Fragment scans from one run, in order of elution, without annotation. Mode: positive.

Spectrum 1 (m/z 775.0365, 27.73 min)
184.0871 45
185.0760 8
314.2990 59
315.3340 100

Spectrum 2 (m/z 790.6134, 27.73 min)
86.0630 7
183.9810 100
185.0910 27
186.0800 27
187.0361 5
607.6000 5
731.5601 11

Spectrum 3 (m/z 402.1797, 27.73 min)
72.9541 20
74.0251 6
91.0520 15
99.1001 96
100.0730 27
129.0561 10
149.0410 33
149.9450 9
156.9530 8
166.9540 20
168.0491 15
171.1170 17
185.0871 10
221.1010 40
222.1151 56
225.0101 86
225.9910 100
226.8970 14
227.9760 15
239.1091 54
240.0930 61
295.1540 22
296.1420 81
299.1010 18
300.0811 48
313.9800 14
314.3481 12
347.0160 6

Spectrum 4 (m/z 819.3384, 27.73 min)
71.0101 5
85.0501 5
86.0851 13
146.9680 17
184.0410 8
614.6431 16
635.6511 6
636.6061 57
759.6360 8
760.6190 100

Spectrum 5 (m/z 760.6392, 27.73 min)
183.9350 100
186.0060 5

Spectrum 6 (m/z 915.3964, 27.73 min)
80.8780 13
85.0660 12
123.1380 13
135.1121 27
184.0820 71
187.1220 11
224.9280 21
246.2480 18
261.9120 22
288.1381 24
289.8640 11
306.1620 12
329.8141 16
485.2420 13
489.2690 13
490.4070 12
492.3300 34
493.5410 14
506.7400 12
508.2220 11
525.3710 11
584.2360 11
613.4630 53
613.8391 100
675.2540 13
713.1450 16
734.2881 13
825.5090 18

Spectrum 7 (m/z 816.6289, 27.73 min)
146.9691 17
184.0600 100
185.0720 24
186.0480 24
187.0000 5
611.5700 7
633.5380 30
757.5491 46

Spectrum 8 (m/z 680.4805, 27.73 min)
222.1280 6
495.2730 5
496.1900 34
497.3170 51
551.3490 6
552.3500 22
552.8491 5
553.3180 78
608.5511 17
609.4280 100
665.4900 42

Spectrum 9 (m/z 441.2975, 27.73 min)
56.9010 7
70.9981 4
81.0421 5
95.0790 4
99.0561 100
109.0911 5
111.0831 4
153.0230 4
158.9640 12
181.0470 7
265.3151 7
328.1060 15
329.0670 23
352.1580 37
381.3230 13
384.0850 5
385.1790 32

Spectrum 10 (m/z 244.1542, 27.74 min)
54.9591 70
72.9941 28
83.0551 100
84.9030 8
112.0270 11
129.9360 4
157.9160 8
159.9651 29
170.0471 5
185.9781 4
188.0450 8
215.8130 8
216.1960 6
226.1181 8

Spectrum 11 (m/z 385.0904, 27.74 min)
73.0331 15
91.0731 13
99.0090 11
149.0350 18
167.0320 16
221.0421 33
225.0480 100
227.0571 17
239.0390 43
295.0250 13
299.0591 28
329.1340 6
356.7661 27

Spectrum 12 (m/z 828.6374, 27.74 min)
86.0800 8
124.9760 4
184.1160 100
185.0340 14
645.5660 25
769.5520 6
828.6390 5

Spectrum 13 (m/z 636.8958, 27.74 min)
68.9820 6
71.0870 90
72.0310 15
81.0820 6
85.0731 100
93.0550 7
95.0901 6
117.0801 4
429.9750 5
486.6890 4
498.9980 4
500.9590 4
515.0560 5
620.8680 5
621.3180 4

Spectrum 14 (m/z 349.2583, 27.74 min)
56.9321 31
58.9841 7
70.9650 7
81.0231 13
82.9790 11
85.0211 5
89.0001 7
95.0551 7
97.0571 9
99.0580 13
99.9100 5
107.1130 5
109.0930 9
111.1191 5
116.9390 5
123.1360 7
137.0230 5
147.0991 100
148.9780 15
151.1101 6
163.1030 5
182.9590 5
195.1521 4
201.2110 4
271.0110 10
293.2931 9
307.0470 7
313.2960 4

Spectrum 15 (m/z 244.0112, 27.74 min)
54.9811 7
69.0360 41
72.9550 11
82.9920 7
97.0420 8
109.1180 4
111.0241 5
115.1171 100
161.0280 5
161.9310 13
218.1360 4

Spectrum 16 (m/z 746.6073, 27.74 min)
183.9310 100
482.4160 4

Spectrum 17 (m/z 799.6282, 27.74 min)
184.1920 100
185.0370 37
185.9940 24

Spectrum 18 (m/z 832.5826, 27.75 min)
86.0821 9
147.0060 5
184.0390 100
629.6370 4
651.5840 20
775.6180 10

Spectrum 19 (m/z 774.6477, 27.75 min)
184.1290 100
185.0180 15
186.0760 5
314.3660 60

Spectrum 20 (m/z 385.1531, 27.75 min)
73.0721 33
73.9500 6
91.0040 21
95.0200 7
149.0121 27
151.0440 12
167.0670 26
169.1590 19
221.0960 36
222.0520 7
223.0780 39
225.0390 71
226.0100 24
227.0011 100
228.9100 15
239.0920 26
240.2110 12
241.0800 49
282.8741 6
283.1920 6
297.0480 23
298.2290 6
299.0830 27
301.0150 35
315.1010 7
331.3490 11
358.8590 9
369.1910 8

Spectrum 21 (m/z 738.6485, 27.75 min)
184.0491 100
185.0580 31
186.1500 13
313.3401 6
599.5151 17
681.4980 11

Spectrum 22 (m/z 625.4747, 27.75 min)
95.1311 6
148.9531 12
167.1140 6
221.1420 22
222.1100 11
223.1450 13
225.0710 30
226.0280 11
227.1040 20
239.0231 38
240.0710 11
241.1280 16
262.2120 5
295.1630 10
296.0300 9
297.0521 14
299.0010 13
301.0310 7
314.9450 4
369.1660 7
370.0900 5
371.1860 12
402.1260 5
458.2390 9
513.3500 24
514.3220 78
569.4161 8
570.4620 100

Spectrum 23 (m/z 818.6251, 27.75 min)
71.0680 6
85.0920 5
146.9301 17
184.1241 7
614.6540 15
635.6550 6
636.6420 52
759.6411 7
760.5920 100

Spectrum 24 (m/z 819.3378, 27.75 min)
86.1090 8
184.1221 100
637.6411 13
760.5840 4
761.6250 29

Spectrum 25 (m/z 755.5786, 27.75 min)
184.1300 100
185.0361 29
186.0280 12
570.5870 7

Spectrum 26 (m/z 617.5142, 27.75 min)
66.9660 20
70.9510 16
83.0670 24
92.9310 16
95.1140 36
97.0660 30
109.1350 15
111.0420 16
121.1581 21
133.0880 19
135.0470 28
149.1630 20
177.1321 18
233.1960 15
261.0000 18
265.2390 16
271.1631 20
335.0760 18
339.0320 21
339.3350 52
385.4550 27
385.8630 17
400.9050 15
427.8310 18
441.4151 18
469.8560 21
525.4370 26
599.4920 100

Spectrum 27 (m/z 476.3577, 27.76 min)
73.0041 14
91.0530 12
148.9971 49
166.9901 48
221.0941 79
225.0150 87
227.0540 13
239.0690 100
281.0530 14
285.0110 5
295.1100 76
299.0770 91
313.0840 15
355.0470 11
369.0600 81
381.3481 19

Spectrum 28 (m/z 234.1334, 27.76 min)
56.9761 100
121.0951 4
123.0390 10
179.1891 87
217.1530 5

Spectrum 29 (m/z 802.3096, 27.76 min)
86.0740 6
184.0510 100
185.0030 17
186.0461 14
314.2390 7
386.2920 5

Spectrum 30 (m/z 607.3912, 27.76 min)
383.1830 5
439.2021 26
495.3271 100
551.3840 47

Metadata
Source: Homo sapiens
Mass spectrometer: Orbitrap Eclipse
Study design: Lipidomics of NIST SRM 1950 reference plasma was used to test a capillary LC/nanoelectrospray method on an Orbitrap Tribrid instrument. MS/MS acquisition in the Orbitrap analyzer was compared with acquisition in the quadrupole linear ion trap (QLT), each in triplicate.
Material: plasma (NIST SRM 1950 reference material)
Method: MS/MS in quadrupole linear ion trap
Title: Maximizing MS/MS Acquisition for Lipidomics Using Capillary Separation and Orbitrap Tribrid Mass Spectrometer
